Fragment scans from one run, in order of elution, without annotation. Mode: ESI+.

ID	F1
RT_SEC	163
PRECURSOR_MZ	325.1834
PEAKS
289.1436 [28]
282.1870 [32]
221.0968 [39]
189.1283 [27]
180.0719 [24]
162.0611 [28]
144.0856 [100]
143.1237 [31]
137.0651 [63]
134.0667 [39]
132.1076 [64]
124.0456 [24]
110.0757 [35]
86.1034 [78]
//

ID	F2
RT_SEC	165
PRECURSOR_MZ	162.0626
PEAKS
162.0605 [58]
145.0569 [8]
144.0509 [74]
135.0682 [3]
134.0650 [46]
133.0582 [10]
117.0610 [14]
116.0554 [100]
107.0556 [13]
106.0718 [7]
105.0508 [4]
90.0477 [4]
89.0452 [45]
79.0612 [4]
//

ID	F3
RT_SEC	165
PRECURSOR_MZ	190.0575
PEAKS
163.0631 [6]
162.0605 [100]
148.0455 [15]
145.0535 [5]
144.0507 [51]
142.0698 [3]
134.0662 [40]
117.0610 [5]
116.0552 [43]
115.0615 [4]
107.0558 [6]
106.0707 [4]
92.0556 [8]
89.0441 [9]
//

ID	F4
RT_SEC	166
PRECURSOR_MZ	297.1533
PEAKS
297.1502 [100]
279.1347 [30]
252.0509 [28]
251.1441 [54]
232.1022 [21]
226.0515 [21]
208.0600 [27]
166.0554 [33]
162.0603 [24]
126.0605 [43]
120.0869 [93]
108.0507 [69]
86.1024 [23]
84.0520 [20]
//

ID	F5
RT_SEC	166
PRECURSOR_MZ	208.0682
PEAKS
163.0636 [6]
162.0605 [100]
148.0448 [8]
144.0500 [25]
134.0657 [17]
116.0553 [13]
92.0558 [2]
//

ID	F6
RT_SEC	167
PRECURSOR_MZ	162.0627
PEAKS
162.0602 [46]
145.0544 [5]
144.0505 [65]
135.0683 [3]
134.0659 [37]
133.0578 [7]
117.0609 [10]
116.0553 [100]
107.0553 [14]
106.0711 [6]
105.0512 [5]
91.0604 [4]
89.0450 [39]
79.0609 [4]
//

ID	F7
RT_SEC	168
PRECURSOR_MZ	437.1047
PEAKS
300.0435 [3]
283.0366 [2]
282.0330 [13]
264.0229 [5]
231.0500 [12]
230.0472 [100]
208.0655 [5]
190.0548 [4]
163.0634 [2]
162.0604 [25]
//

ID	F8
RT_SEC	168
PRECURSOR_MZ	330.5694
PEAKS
300.0436 [7]
282.0327 [40]
264.0230 [18]
256.0534 [13]
254.0376 [7]
246.0119 [6]
238.0439 [13]
228.0593 [5]
220.0322 [9]
210.0484 [7]
202.0217 [6]
190.0551 [5]
163.0639 [9]
162.0605 [100]
//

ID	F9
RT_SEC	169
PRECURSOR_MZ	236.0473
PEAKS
228.0602 [8]
226.0403 [5]
220.0308 [13]
217.9950 [6]
210.0499 [13]
208.0109 [7]
202.0245 [7]
192.0362 [6]
163.0627 [11]
162.0605 [100]
146.0649 [6]
144.0503 [24]
134.0646 [21]
116.0558 [10]
//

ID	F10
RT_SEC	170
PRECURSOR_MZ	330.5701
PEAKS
300.0428 [6]
282.0326 [35]
264.0227 [16]
256.0538 [15]
254.0382 [6]
246.0128 [5]
238.0436 [13]
228.0588 [8]
220.0334 [11]
210.0493 [8]
202.0228 [7]
190.0546 [6]
163.0635 [9]
162.0604 [100]
//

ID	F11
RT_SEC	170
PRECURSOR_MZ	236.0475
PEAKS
228.0602 [10]
220.0311 [9]
210.0485 [10]
208.0136 [7]
202.0220 [5]
192.0392 [7]
163.0645 [11]
162.0604 [100]
148.0450 [9]
146.0669 [5]
144.0493 [22]
134.0654 [17]
116.0545 [8]
107.0554 [5]
//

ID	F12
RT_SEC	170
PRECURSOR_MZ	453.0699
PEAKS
453.0636 [9]
300.0423 [20]
283.0345 [10]
282.0327 [100]
264.0227 [41]
256.0556 [17]
246.0173 [26]
245.1916 [7]
238.0438 [11]
225.1042 [8]
208.0668 [10]
202.0231 [6]
190.0544 [8]
162.0598 [37]
//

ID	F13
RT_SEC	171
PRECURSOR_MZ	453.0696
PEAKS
453.0658 [9]
300.0417 [18]
283.0335 [12]
282.0327 [100]
264.0232 [47]
256.0531 [15]
246.0140 [13]
245.1916 [21]
238.0428 [12]
208.0652 [17]
190.0556 [18]
162.0608 [59]
86.1033 [16]
84.0868 [8]
//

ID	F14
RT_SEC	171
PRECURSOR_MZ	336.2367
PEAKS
336.2323 [52]
319.2055 [20]
220.1380 [35]
206.1233 [59]
188.1826 [16]
171.1552 [41]
170.1702 [10]
162.0607 [32]
149.0644 [11]
147.0608 [17]
136.0814 [14]
107.0551 [44]
100.0817 [100]
72.0893 [19]
//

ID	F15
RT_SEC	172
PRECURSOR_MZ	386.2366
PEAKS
386.2321 [100]
384.2159 [6]
342.2393 [4]
341.2294 [11]
340.2278 [40]
243.1391 [4]
197.1337 [5]
192.0709 [9]
162.0605 [6]
156.0823 [25]
132.1070 [5]
112.0932 [4]
110.0771 [54]
97.0332 [4]
//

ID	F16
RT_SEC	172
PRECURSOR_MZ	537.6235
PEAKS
471.0725 [14]
453.0630 [40]
441.2636 [17]
440.2583 [46]
294.2227 [44]
282.0324 [51]
277.1981 [16]
264.0240 [13]
208.0667 [36]
206.1218 [20]
190.0540 [32]
163.0625 [9]
162.0604 [100]
147.0497 [18]
//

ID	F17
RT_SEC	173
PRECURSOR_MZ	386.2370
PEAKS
386.2319 [100]
384.2151 [5]
342.2414 [4]
341.2232 [8]
340.2273 [39]
192.0705 [9]
162.0611 [5]
156.0823 [31]
132.1085 [5]
112.0919 [6]
110.0773 [64]
95.0669 [6]
86.1034 [6]
84.0877 [5]
//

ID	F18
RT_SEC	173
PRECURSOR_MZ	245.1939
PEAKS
238.0440 [29]
236.0265 [9]
228.0599 [17]
220.0307 [25]
210.0483 [21]
208.0349 [9]
192.0385 [14]
163.0614 [8]
162.0603 [100]
144.0491 [19]
134.0652 [11]
86.1030 [59]
85.0350 [11]
84.0867 [8]
//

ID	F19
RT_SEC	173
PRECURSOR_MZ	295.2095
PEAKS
295.2051 [9]
279.1852 [7]
278.1790 [61]
252.0479 [6]
226.0499 [7]
207.1263 [11]
206.1224 [100]
162.0591 [9]
161.1112 [8]
149.0634 [6]
130.1282 [6]
107.0555 [69]
102.0971 [14]
84.0867 [6]
//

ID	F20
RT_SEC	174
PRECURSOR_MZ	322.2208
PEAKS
322.2168 [100]
280.2059 [20]
279.2313 [6]
278.2268 [48]
278.1368 [7]
276.2131 [9]
236.2161 [5]
235.1852 [21]
234.2035 [6]
219.1911 [4]
206.1223 [3]
162.0603 [4]
152.1294 [5]
151.1288 [49]
//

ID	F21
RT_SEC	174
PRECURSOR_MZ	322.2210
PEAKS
322.2168 [100]
303.1324 [7]
280.2061 [20]
279.2300 [7]
278.2273 [48]
278.1378 [14]
277.1345 [5]
276.2116 [10]
260.1259 [6]
235.1851 [24]
234.2029 [5]
232.0840 [5]
152.1326 [6]
151.1283 [55]
//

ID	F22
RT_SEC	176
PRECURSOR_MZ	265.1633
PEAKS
247.0754 [22]
221.0607 [38]
219.0815 [9]
203.0501 [14]
191.0893 [6]
177.0704 [29]
166.0913 [6]
145.0338 [8]
121.0906 [10]
120.0863 [100]
116.0765 [16]
110.0770 [10]
103.0613 [13]
72.0887 [14]
//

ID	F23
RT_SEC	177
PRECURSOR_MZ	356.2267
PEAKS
356.2220 [82]
354.2059 [19]
312.2293 [8]
310.2169 [26]
199.1118 [8]
162.0616 [9]
156.0834 [37]
146.0661 [13]
136.0832 [14]
116.0765 [9]
112.0924 [8]
110.0773 [100]
84.0857 [16]
70.0714 [15]
//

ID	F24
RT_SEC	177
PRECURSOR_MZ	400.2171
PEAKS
400.2113 [100]
356.2159 [9]
355.2077 [21]
354.2053 [94]
336.1924 [10]
244.0495 [17]
229.1577 [15]
216.0538 [10]
202.1120 [24]
156.0826 [41]
110.0770 [93]
95.0649 [12]
84.0882 [8]
70.0737 [10]
//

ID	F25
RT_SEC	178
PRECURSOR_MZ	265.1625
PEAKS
247.0777 [8]
221.0627 [9]
203.0474 [4]
177.0685 [10]
166.0921 [4]
121.0882 [11]
120.0865 [100]
116.0770 [20]
110.0772 [12]
103.0598 [16]
86.1027 [5]
84.0868 [8]
72.0881 [19]
70.0724 [8]
//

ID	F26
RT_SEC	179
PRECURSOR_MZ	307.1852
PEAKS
307.1816 [17]
221.0490 [28]
203.0385 [25]
175.1258 [15]
170.1021 [27]
162.0592 [20]
146.0641 [10]
146.0313 [21]
137.0663 [31]
112.0929 [74]
110.0770 [10]
86.1038 [10]
84.0878 [17]
70.0724 [100]
//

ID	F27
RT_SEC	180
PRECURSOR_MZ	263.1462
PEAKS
177.0608 [10]
161.1372 [13]
158.0646 [8]
130.0712 [7]
121.0896 [8]
120.0865 [100]
119.0906 [10]
116.0760 [36]
110.0780 [12]
107.0921 [8]
103.0587 [12]
93.0774 [7]
84.0874 [9]
70.0734 [7]
//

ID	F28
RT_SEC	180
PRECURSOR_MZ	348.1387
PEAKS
348.1354 [97]
331.1235 [26]
330.1237 [100]
248.1441 [12]
245.1150 [10]
244.1124 [47]
211.0936 [8]
206.1214 [8]
176.0736 [9]
132.0500 [55]
129.1078 [14]
110.0770 [8]
105.0633 [14]
86.1037 [13]
//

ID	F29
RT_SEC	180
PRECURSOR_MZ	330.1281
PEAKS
330.1237 [53]
313.0967 [8]
244.1136 [40]
216.1190 [9]
173.1344 [17]
137.0529 [7]
136.0816 [6]
133.0557 [12]
132.0500 [100]
121.0897 [7]
120.0866 [44]
120.0518 [7]
105.0636 [24]
86.1031 [7]
//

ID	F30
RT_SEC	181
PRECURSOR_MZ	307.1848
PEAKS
307.1806 [17]
305.1534 [9]
221.0505 [8]
170.1008 [12]
162.0590 [9]
146.0640 [10]
137.0656 [38]
116.0753 [6]
112.0927 [66]
110.0769 [16]
91.0599 [7]
86.1034 [10]
84.0883 [12]
70.0728 [100]
//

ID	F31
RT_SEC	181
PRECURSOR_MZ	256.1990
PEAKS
256.1957 [100]
239.1878 [8]
238.1852 [67]
221.1782 [6]
220.1751 [43]
218.1591 [4]
202.1662 [2]
192.1807 [3]
124.1171 [3]
122.1029 [2]
108.0869 [3]
107.0921 [2]
105.0642 [2]
96.0876 [3]
//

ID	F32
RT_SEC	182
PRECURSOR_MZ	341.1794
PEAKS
341.1744 [63]
298.1508 [15]
297.1487 [87]
251.1430 [22]
170.1229 [12]
166.0550 [86]
148.0455 [8]
138.0607 [42]
126.0600 [60]
122.0659 [29]
120.0496 [6]
109.0553 [7]
108.0502 [100]
86.1025 [17]
//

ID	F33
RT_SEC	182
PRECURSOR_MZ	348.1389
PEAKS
331.1266 [11]
330.1233 [100]
329.1163 [5]
313.0975 [6]
248.1436 [4]
245.1144 [5]
244.1123 [48]
216.1172 [5]
211.0900 [4]
206.1238 [5]
169.0849 [3]
133.0576 [6]
132.0498 [51]
105.0627 [8]
//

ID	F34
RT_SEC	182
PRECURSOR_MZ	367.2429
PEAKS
367.2386 [38]
351.2164 [16]
350.2118 [100]
349.1366 [14]
348.1338 [71]
331.1256 [13]
330.1233 [61]
262.1964 [33]
244.1115 [21]
236.1331 [19]
179.1232 [89]
132.0495 [22]
130.0907 [13]
84.0877 [14]
//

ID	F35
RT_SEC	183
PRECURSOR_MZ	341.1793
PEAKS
341.1749 [57]
298.1534 [10]
297.1490 [79]
251.1440 [26]
170.1242 [11]
166.0552 [93]
162.0607 [7]
148.0439 [11]
138.0608 [52]
126.0608 [68]
122.0654 [28]
109.0552 [8]
108.0505 [100]
86.1032 [23]
//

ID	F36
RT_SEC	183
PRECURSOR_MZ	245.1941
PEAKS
243.0905 [19]
226.0867 [6]
225.0826 [10]
198.0933 [5]
197.0906 [6]
170.0752 [5]
140.0571 [7]
132.1067 [8]
120.0885 [5]
105.0765 [5]
103.0604 [5]
86.1031 [100]
84.0882 [6]
69.0775 [10]
//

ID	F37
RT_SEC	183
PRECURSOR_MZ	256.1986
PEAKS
256.1956 [100]
239.1898 [8]
238.1853 [85]
229.0764 [8]
225.0600 [8]
221.1778 [5]
220.1739 [53]
202.0659 [5]
180.1406 [3]
124.1185 [4]
108.0874 [4]
96.0886 [8]
94.0712 [3]
84.0848 [4]
//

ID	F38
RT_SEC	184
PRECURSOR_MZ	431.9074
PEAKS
374.1974 [35]
342.1704 [48]
317.1385 [34]
289.1430 [100]
285.1138 [35]
267.1013 [40]
257.1166 [39]
221.0973 [77]
195.0816 [50]
180.0706 [32]
177.1071 [41]
151.0906 [32]
134.0655 [48]
86.1036 [49]
//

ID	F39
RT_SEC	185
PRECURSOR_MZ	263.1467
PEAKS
247.0720 [6]
235.1309 [6]
234.1271 [29]
203.0874 [9]
190.0588 [6]
150.0613 [7]
131.0550 [7]
130.0917 [6]
121.0900 [8]
120.0866 [100]
116.0760 [21]
107.0545 [6]
103.0606 [15]
70.0719 [8]
//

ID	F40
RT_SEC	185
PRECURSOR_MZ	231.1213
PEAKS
229.1058 [8]
184.1002 [18]
183.0969 [100]
168.0849 [7]
158.1032 [22]
156.0860 [5]
146.0666 [14]
144.0861 [4]
143.0781 [11]
142.0723 [4]
130.0702 [6]
120.0877 [7]
115.0600 [6]
105.0756 [3]
//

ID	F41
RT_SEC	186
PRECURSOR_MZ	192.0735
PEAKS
147.0682 [7]
146.0656 [100]
132.0495 [10]
129.0551 [5]
128.0550 [54]
118.0705 [7]
91.0600 [3]
//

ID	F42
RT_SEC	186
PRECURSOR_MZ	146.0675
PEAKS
146.0664 [54]
130.0476 [4]
129.0519 [40]
128.0555 [100]
118.0701 [5]
117.0616 [5]
105.0525 [8]
101.0437 [4]
95.0551 [5]
91.0592 [18]
84.0885 [4]
//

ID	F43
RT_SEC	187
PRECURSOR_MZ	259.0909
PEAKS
259.0871 [97]
233.0777 [9]
232.0768 [95]
216.0798 [17]
215.0659 [15]
214.0666 [94]
189.0908 [10]
188.0867 [100]
170.0766 [27]
158.0776 [11]
146.0670 [10]
133.0811 [10]
131.0668 [9]
128.0562 [9]
//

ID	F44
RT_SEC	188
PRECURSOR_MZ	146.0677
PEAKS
146.0654 [32]
130.0504 [7]
129.0529 [23]
128.0551 [100]
119.0559 [4]
118.0706 [9]
117.0627 [11]
105.0505 [5]
101.0446 [4]
95.0544 [3]
91.0608 [12]
75.0294 [2]
//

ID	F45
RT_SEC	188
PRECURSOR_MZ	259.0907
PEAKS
257.0699 [11]
232.0769 [62]
216.0818 [10]
215.0679 [10]
214.0657 [96]
206.0987 [10]
188.0867 [100]
170.0776 [29]
146.0652 [31]
133.0795 [9]
131.0652 [14]
120.0870 [21]
116.0764 [15]
84.0866 [12]
//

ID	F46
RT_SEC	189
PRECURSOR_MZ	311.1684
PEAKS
268.1349 [5]
266.0394 [7]
264.1800 [5]
248.1065 [4]
248.0273 [4]
209.0315 [6]
151.0566 [7]
146.0661 [12]
137.0493 [8]
136.0450 [100]
120.0856 [7]
108.0504 [7]
96.0499 [6]
86.1015 [6]
//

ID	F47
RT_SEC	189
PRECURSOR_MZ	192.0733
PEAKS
147.0690 [7]
146.0658 [100]
132.0502 [19]
129.0556 [5]
128.0553 [50]
118.0710 [6]
104.0554 [2]
91.0606 [2]
//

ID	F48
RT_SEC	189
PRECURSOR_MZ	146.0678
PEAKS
146.0655 [38]
130.0476 [6]
129.0516 [32]
128.0554 [100]
119.0546 [3]
118.0707 [7]
117.0628 [11]
105.0509 [7]
101.0445 [4]
95.0556 [4]
91.0604 [19]
77.0465 [3]
75.0297 [2]
//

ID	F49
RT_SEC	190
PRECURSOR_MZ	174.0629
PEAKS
147.0686 [5]
146.0655 [79]
133.0515 [2]
132.0506 [36]
129.0545 [17]
128.0552 [100]
118.0707 [7]
117.0637 [3]
105.0513 [3]
104.0556 [12]
95.0547 [2]
91.0613 [10]
//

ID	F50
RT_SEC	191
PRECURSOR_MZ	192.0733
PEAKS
147.0689 [7]
146.0656 [100]
132.0501 [21]
129.0555 [5]
128.0553 [52]
118.0710 [6]
104.0558 [2]
91.0605 [3]
//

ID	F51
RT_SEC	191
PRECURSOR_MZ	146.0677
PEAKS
146.0656 [35]
130.0468 [6]
129.0515 [33]
128.0552 [100]
119.0558 [3]
118.0704 [6]
117.0635 [11]
105.0508 [8]
103.0605 [3]
101.0447 [4]
95.0546 [3]
91.0605 [17]
77.0458 [4]
//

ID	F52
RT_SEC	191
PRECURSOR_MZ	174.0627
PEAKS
160.0564 [2]
147.0683 [8]
146.0655 [79]
146.0291 [2]
133.0523 [2]
132.0507 [41]
129.0532 [12]
128.0554 [100]
119.0565 [2]
118.0693 [7]
117.0628 [5]
105.0522 [6]
104.0549 [15]
91.0599 [9]
//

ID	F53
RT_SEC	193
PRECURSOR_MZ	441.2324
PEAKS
405.2051 [47]
387.1928 [14]
358.1877 [13]
357.1847 [100]
291.1745 [44]
264.1277 [48]
251.1322 [20]
246.1176 [24]
214.0518 [17]
198.0963 [49]
144.1079 [17]
132.0863 [39]
120.0867 [90]
110.0778 [18]
//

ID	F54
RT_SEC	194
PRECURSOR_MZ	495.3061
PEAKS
495.2993 [100]
479.2750 [4]
478.2725 [12]
467.2762 [10]
466.2729 [27]
452.2574 [8]
422.2186 [3]
421.2150 [10]
350.1783 [5]
225.0955 [7]
155.1235 [10]
129.1446 [4]
112.1179 [7]
100.0819 [4]
//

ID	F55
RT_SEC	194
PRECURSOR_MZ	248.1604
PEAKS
226.0984 [16]
225.0959 [100]
210.0728 [16]
179.0906 [7]
155.1236 [67]
131.0547 [10]
120.0618 [10]
119.0545 [9]
113.0767 [14]
112.1180 [23]
107.0548 [14]
103.0603 [7]
91.0606 [12]
84.0875 [14]
//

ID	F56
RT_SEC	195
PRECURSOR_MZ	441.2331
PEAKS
406.2045 [19]
405.2043 [73]
387.1955 [18]
359.1973 [18]
358.1889 [23]
357.1842 [100]
311.1810 [19]
282.1402 [26]
279.1759 [20]
264.1273 [61]
246.1177 [41]
201.0586 [18]
198.0955 [23]
120.0866 [80]
//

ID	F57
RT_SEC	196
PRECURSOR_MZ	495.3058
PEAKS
495.2991 [100]
479.2758 [5]
478.2732 [13]
467.2758 [10]
466.2726 [29]
452.2572 [9]
421.2153 [11]
350.1785 [5]
253.0908 [4]
225.0959 [9]
155.1236 [11]
129.1442 [5]
112.1181 [8]
100.0819 [5]
//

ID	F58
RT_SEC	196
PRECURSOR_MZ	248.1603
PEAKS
226.0984 [16]
225.0956 [100]
210.0725 [18]
182.0771 [9]
155.1234 [64]
131.0554 [11]
120.0628 [9]
119.0552 [8]
113.0771 [13]
112.1182 [23]
107.0552 [17]
103.0602 [8]
91.0606 [11]
84.0877 [13]
//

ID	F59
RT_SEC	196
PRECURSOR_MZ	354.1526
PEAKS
293.1311 [16]
281.1328 [39]
280.1211 [14]
279.1201 [17]
275.1218 [26]
267.1182 [22]
249.1062 [29]
225.0918 [48]
207.0818 [22]
163.0913 [41]
152.0766 [98]
150.0605 [100]
134.0662 [19]
130.0701 [68]
//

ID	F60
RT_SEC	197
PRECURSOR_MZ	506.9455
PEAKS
374.1964 [53]
342.1710 [56]
317.1370 [34]
289.1432 [100]
267.1027 [43]
257.1166 [43]
245.1547 [31]
239.1083 [36]
221.0977 [68]
195.0813 [65]
177.1072 [53]
151.0930 [41]
134.0658 [37]
124.0446 [32]
//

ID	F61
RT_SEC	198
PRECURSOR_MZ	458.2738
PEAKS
458.2678 [43]
441.2414 [11]
323.0978 [8]
294.2209 [14]
293.1906 [8]
277.1970 [13]
276.2111 [12]
236.1318 [7]
222.1181 [30]
207.1258 [13]
206.1232 [100]
205.1391 [19]
107.0549 [7]
72.0877 [6]
//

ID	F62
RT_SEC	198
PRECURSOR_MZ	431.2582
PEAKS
243.1395 [5]
229.1579 [5]
178.0614 [7]
177.0603 [100]
171.1189 [5]
167.0768 [7]
159.0820 [6]
149.0661 [21]
146.0371 [5]
145.0341 [29]
132.1068 [5]
117.0413 [4]
86.1031 [10]
70.0728 [4]
//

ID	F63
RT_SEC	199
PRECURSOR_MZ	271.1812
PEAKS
206.1221 [11]
191.0755 [53]
165.0972 [26]
163.0809 [21]
155.1236 [56]
151.0791 [9]
150.0734 [58]
135.0499 [22]
113.0769 [15]
112.1184 [49]
108.0588 [8]
107.0556 [100]
105.0765 [9]
84.0873 [19]
//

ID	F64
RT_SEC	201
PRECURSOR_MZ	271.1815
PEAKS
206.1225 [9]
191.0753 [42]
165.0966 [20]
163.0808 [19]
155.1237 [44]
151.0799 [7]
150.0731 [52]
148.0576 [8]
135.0495 [16]
121.0700 [8]
113.0771 [11]
112.1184 [34]
107.0553 [100]
84.0867 [16]
//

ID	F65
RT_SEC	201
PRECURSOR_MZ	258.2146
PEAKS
258.2108 [37]
241.2031 [9]
240.2007 [100]
223.1949 [5]
222.1902 [37]
109.1067 [2]
95.0916 [5]
81.0764 [3]
70.0729 [2]
//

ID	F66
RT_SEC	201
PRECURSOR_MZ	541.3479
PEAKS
541.3411 [100]
378.2621 [7]
377.2586 [32]
362.2463 [6]
360.2310 [7]
319.2065 [6]
303.1745 [6]
277.1952 [5]
248.1324 [11]
192.0783 [8]
191.0752 [61]
151.0801 [7]
129.1446 [16]
112.1184 [10]
//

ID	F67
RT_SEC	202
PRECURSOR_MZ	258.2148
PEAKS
258.2113 [40]
241.2034 [13]
240.2008 [100]
223.1961 [4]
222.1898 [42]
121.1065 [4]
109.1098 [2]
95.0929 [6]
84.0891 [2]
81.0770 [3]
70.0725 [6]
//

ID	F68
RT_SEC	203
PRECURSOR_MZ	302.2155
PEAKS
218.1593 [31]
216.1307 [10]
202.1136 [9]
189.1280 [15]
171.1168 [7]
143.1244 [79]
132.1089 [20]
120.0854 [7]
110.0757 [6]
107.0551 [10]
102.0981 [13]
86.1030 [100]
84.0891 [7]
81.0776 [8]
//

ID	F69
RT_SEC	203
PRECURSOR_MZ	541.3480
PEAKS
541.3417 [100]
464.2494 [11]
377.2602 [25]
319.2047 [11]
309.1369 [21]
303.1742 [10]
248.1338 [13]
206.1216 [13]
192.0795 [10]
191.0769 [63]
155.1229 [10]
151.0798 [11]
136.0809 [11]
129.1451 [24]
//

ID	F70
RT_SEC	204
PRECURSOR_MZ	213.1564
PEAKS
149.1389 [7]
136.1267 [8]
135.1226 [100]
133.1067 [14]
107.0914 [21]
105.0764 [6]
105.0514 [7]
97.0707 [4]
95.0554 [3]
93.0763 [33]
91.0610 [10]
83.0548 [5]
81.0779 [5]
79.0610 [19]
//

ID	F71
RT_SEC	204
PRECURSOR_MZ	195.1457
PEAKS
136.1278 [6]
135.1226 [100]
135.0503 [13]
133.1061 [10]
131.0908 [8]
107.0922 [19]
105.0745 [10]
105.0506 [18]
95.0575 [6]
93.0759 [17]
91.0607 [15]
83.0560 [7]
81.0753 [6]
79.0613 [17]
//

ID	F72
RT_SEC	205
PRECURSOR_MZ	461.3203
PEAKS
459.2311 [6]
283.1043 [7]
247.1146 [6]
213.1518 [6]
206.1232 [10]
201.1298 [8]
195.1430 [26]
177.1324 [14]
136.1255 [7]
136.0820 [9]
135.1224 [100]
133.1066 [10]
125.0640 [6]
86.1020 [12]
//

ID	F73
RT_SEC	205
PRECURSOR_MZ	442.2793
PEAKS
442.2734 [32]
425.2472 [9]
294.2218 [11]
278.1993 [3]
277.1960 [17]
276.2116 [13]
223.1489 [5]
220.1381 [8]
207.1260 [14]
206.1227 [100]
205.1386 [18]
149.0652 [4]
107.0552 [11]
72.0880 [5]
//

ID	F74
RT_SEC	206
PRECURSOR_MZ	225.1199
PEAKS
206.1190 [9]
165.0957 [9]
163.0635 [18]
162.0608 [8]
161.1016 [13]
137.1018 [50]
133.1064 [22]
119.0913 [100]
117.0749 [14]
108.0594 [16]
107.0908 [9]
107.0561 [40]
105.0757 [21]
91.0606 [24]
//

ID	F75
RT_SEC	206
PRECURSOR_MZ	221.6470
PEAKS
207.1262 [2]
206.1229 [21]
162.0604 [19]
149.0652 [3]
144.0509 [3]
121.0710 [5]
108.0589 [6]
107.0551 [100]
105.0511 [4]
100.0824 [3]
72.0887 [3]
//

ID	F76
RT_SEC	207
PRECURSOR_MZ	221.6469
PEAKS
206.1228 [23]
163.0638 [6]
162.0605 [81]
149.0655 [2]
148.0449 [5]
144.0499 [14]
134.0657 [11]
121.0700 [4]
116.0555 [7]
108.0588 [7]
107.0551 [100]
105.0508 [4]
100.0822 [2]
72.0880 [3]
//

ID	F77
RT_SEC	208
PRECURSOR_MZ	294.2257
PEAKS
277.1948 [6]
235.0068 [5]
207.1258 [4]
206.1226 [100]
181.1018 [35]
177.0168 [5]
163.0906 [21]
162.0606 [4]
149.0664 [10]
108.0562 [4]
107.0551 [32]
103.0605 [3]
84.0864 [3]
72.0889 [8]
//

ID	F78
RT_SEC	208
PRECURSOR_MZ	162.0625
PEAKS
162.0606 [100]
144.0496 [27]
134.0655 [7]
129.0491 [2]
120.0509 [8]
117.0592 [4]
116.0550 [53]
107.0563 [2]
106.0722 [2]
105.0506 [3]
92.0558 [3]
91.0606 [2]
90.0404 [2]
89.0454 [23]
//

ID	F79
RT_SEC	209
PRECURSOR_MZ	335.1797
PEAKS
207.0700 [100]
196.1044 [13]
178.1281 [18]
176.0489 [10]
175.0439 [77]
166.0919 [8]
160.1172 [10]
147.0500 [33]
120.0878 [9]
119.0556 [13]
112.0925 [44]
110.0771 [8]
86.1023 [10]
70.0723 [77]
//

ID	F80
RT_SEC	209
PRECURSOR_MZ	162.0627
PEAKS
162.0606 [100]
145.0528 [6]
144.0504 [27]
143.0770 [5]
134.0654 [11]
130.0722 [9]
129.0516 [3]
120.0502 [7]
116.0556 [49]
92.0587 [3]
90.0490 [3]
89.0447 [22]
//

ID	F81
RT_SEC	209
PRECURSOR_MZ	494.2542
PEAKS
466.2726 [26]
374.1967 [29]
342.1700 [30]
289.1439 [48]
267.1027 [20]
257.1174 [27]
221.0972 [29]
195.0818 [27]
177.1081 [25]
160.1004 [15]
159.0974 [100]
134.0657 [16]
132.0858 [19]
130.0701 [33]
//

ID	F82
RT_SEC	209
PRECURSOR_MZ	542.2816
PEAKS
377.1978 [8]
349.2008 [24]
331.1904 [11]
313.1790 [16]
295.1702 [8]
279.1749 [19]
279.1380 [8]
265.1591 [12]
237.1210 [11]
236.1174 [100]
218.1075 [16]
215.1440 [9]
187.1493 [20]
86.1025 [10]
//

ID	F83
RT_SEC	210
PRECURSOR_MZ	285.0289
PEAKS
158.0138 [4]
157.0195 [4]
156.0170 [100]
152.0223 [23]
132.0181 [6]
130.0225 [12]
120.0614 [4]
110.0664 [12]
109.0534 [5]
108.0504 [95]
93.0603 [2]
92.0559 [66]
80.0576 [2]
//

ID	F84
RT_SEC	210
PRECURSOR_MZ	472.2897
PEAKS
472.2834 [71]
455.2570 [18]
307.2068 [16]
306.2216 [15]
294.2220 [13]
277.1960 [18]
276.2117 [14]
237.1362 [16]
236.1328 [96]
235.1486 [18]
207.1257 [14]
206.1225 [100]
205.1387 [16]
137.0653 [23]
//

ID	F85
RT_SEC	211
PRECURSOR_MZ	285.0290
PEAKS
157.0195 [5]
156.0169 [95]
154.0187 [4]
153.0254 [7]
152.0218 [72]
132.0176 [11]
130.0224 [11]
120.0613 [5]
110.0654 [8]
109.0537 [4]
108.0504 [100]
93.0583 [3]
92.0557 [63]
86.0124 [4]
//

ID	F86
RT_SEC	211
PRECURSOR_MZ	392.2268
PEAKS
320.1819 [4]
319.1763 [22]
227.1413 [4]
200.1531 [9]
199.1492 [100]
181.1364 [6]
171.1547 [39]
166.0918 [7]
155.1239 [16]
120.0864 [14]
98.1023 [78]
88.0820 [5]
86.1024 [20]
86.0663 [4]
//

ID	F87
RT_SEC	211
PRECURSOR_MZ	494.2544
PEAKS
466.2728 [45]
452.2624 [21]
374.1953 [24]
289.1438 [40]
267.1028 [24]
257.1193 [19]
221.0969 [26]
215.1443 [20]
206.1227 [32]
187.1489 [42]
177.1115 [23]
159.0981 [100]
136.0814 [35]
130.0718 [30]
//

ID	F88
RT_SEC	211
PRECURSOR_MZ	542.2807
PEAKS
349.2003 [26]
331.1888 [24]
313.1795 [44]
295.1701 [20]
279.1725 [33]
279.1386 [15]
269.1549 [23]
265.1593 [23]
236.1182 [100]
218.1069 [30]
187.1484 [26]
166.0915 [15]
162.0604 [17]
86.1031 [20]
//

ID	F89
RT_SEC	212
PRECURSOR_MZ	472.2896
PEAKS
472.2839 [59]
455.2576 [15]
307.2069 [15]
306.2216 [13]
277.1957 [16]
276.2120 [12]
237.1367 [15]
236.1329 [100]
235.1491 [19]
207.1255 [14]
206.1228 [99]
205.1385 [18]
137.0657 [25]
72.0879 [11]
//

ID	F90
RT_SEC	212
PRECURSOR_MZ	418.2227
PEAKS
289.1430 [17]
221.0971 [15]
195.0823 [13]
177.1076 [14]
170.0651 [47]
160.0994 [13]
159.0976 [100]
151.0922 [9]
142.0718 [8]
134.0661 [11]
132.1071 [10]
132.0866 [36]
130.0706 [39]
86.1034 [11]
//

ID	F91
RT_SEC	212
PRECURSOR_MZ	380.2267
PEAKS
289.2050 [3]
267.1392 [4]
215.1454 [3]
188.1537 [9]
187.1493 [100]
166.0918 [12]
143.1253 [5]
142.1277 [20]
136.0814 [5]
120.0869 [10]
110.0750 [4]
101.0774 [9]
86.1032 [26]
74.0665 [4]
//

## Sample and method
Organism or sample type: Mus musculus
Mass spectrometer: impact
Study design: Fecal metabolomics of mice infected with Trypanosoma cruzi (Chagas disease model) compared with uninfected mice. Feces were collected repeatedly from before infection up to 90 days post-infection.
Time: day 90 post-infection
Latitude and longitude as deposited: 32.84 N, 117.26 W
Health: Chagas disease (infected)
Extract: 50% methanol
Material: feces
Treatment: Trypanosoma cruzi infection (CL+Luc)
Method: LC-MS C18 positive ESI, maXis Impact
Infection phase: post
Keywords: Chagas, fecal, Trypanosoma cruzi
Accession: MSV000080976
